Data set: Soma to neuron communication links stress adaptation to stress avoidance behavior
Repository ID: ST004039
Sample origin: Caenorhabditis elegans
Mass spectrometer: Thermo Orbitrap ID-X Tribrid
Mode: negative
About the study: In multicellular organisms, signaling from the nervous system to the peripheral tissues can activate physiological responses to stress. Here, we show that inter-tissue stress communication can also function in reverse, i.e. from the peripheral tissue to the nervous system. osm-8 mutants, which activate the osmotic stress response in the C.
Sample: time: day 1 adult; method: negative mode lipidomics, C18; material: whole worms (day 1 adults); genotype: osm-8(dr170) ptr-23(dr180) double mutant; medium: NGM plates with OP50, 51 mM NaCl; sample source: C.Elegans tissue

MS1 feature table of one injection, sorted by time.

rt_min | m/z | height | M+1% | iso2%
7.27 | 886.6159 | 6.1e4 | - | -
7.27 | 559.3484 | 5.5e4 | - | -
7.30 | 1050.5653 | 4.8e4 | - | -
7.30 | 557.2960 | 4.5e4 | - | -
7.33 | 872.5433 | 1.4e5 | 44 | -
7.33 | 786.5066 | 1.2e5 | - | -
7.33 | 889.5337 | 8.2e4 | 56 | -
7.33 | 782.4960 | 7.1e4 | - | -
7.33 | 862.5149 | 5.2e4 | - | -
7.33 | 302.1689 | 5.1e4 | - | -
7.35 | 855.5015 | 3.2e5 | - | -
7.35 | 583.1888 | 9.0e4 | - | -
7.35 | 483.3322 | 5.5e4 | - | -
7.40 | 776.5491 | 1.9e5 | - | -
7.40 | 457.4258 | 1.4e5 | - | -
7.40 | 801.4698 | 6.5e4 | - | -
7.40 | 880.5707 | 4.9e4 | - | -
7.43 | 786.5280 | 3.5e5 | 51 | -
7.43 | 892.5305 | 1.5e5 | - | -
7.43 | 963.5199 | 1.1e5 | - | -
7.43 | 583.4575 | 7.3e4 | - | -
7.45 | 760.5124 | 1.6e5 | 50 | -
7.45 | 758.5330 | 1.3e5 | - | -
7.45 | 700.5512 | 6.7e4 | - | -
7.45 | 748.5127 | 5.7e4 | - | -
7.45 | 813.5026 | 4.7e4 | - | -
7.48 | 531.2443 | 7.9e4 | - | -
7.48 | 708.4664 | 5.4e4 | - | -
7.50 | 521.2600 | 6.2e4 | - | -
7.50 | 589.2861 | 4.6e4 | - | -
7.53 | 720.4597 | 2.2e5 | - | -
7.53 | 918.5462 | 1.8e5 | 61 | -
7.53 | 445.2802 | 5.3e4 | - | -
7.53 | 551.3070 | 4.7e4 | - | -
7.55 | 389.1448 | 5.3e4 | - | -
7.58 | 806.4967 | 1.0e5 | - | -
7.58 | 601.5044 | 6.9e4 | - | -
7.58 | 726.5665 | 5.0e4 | - | -
7.60 | 455.3738 | 1.2e5 | - | -
7.60 | 910.5807 | 7.9e4 | - | -
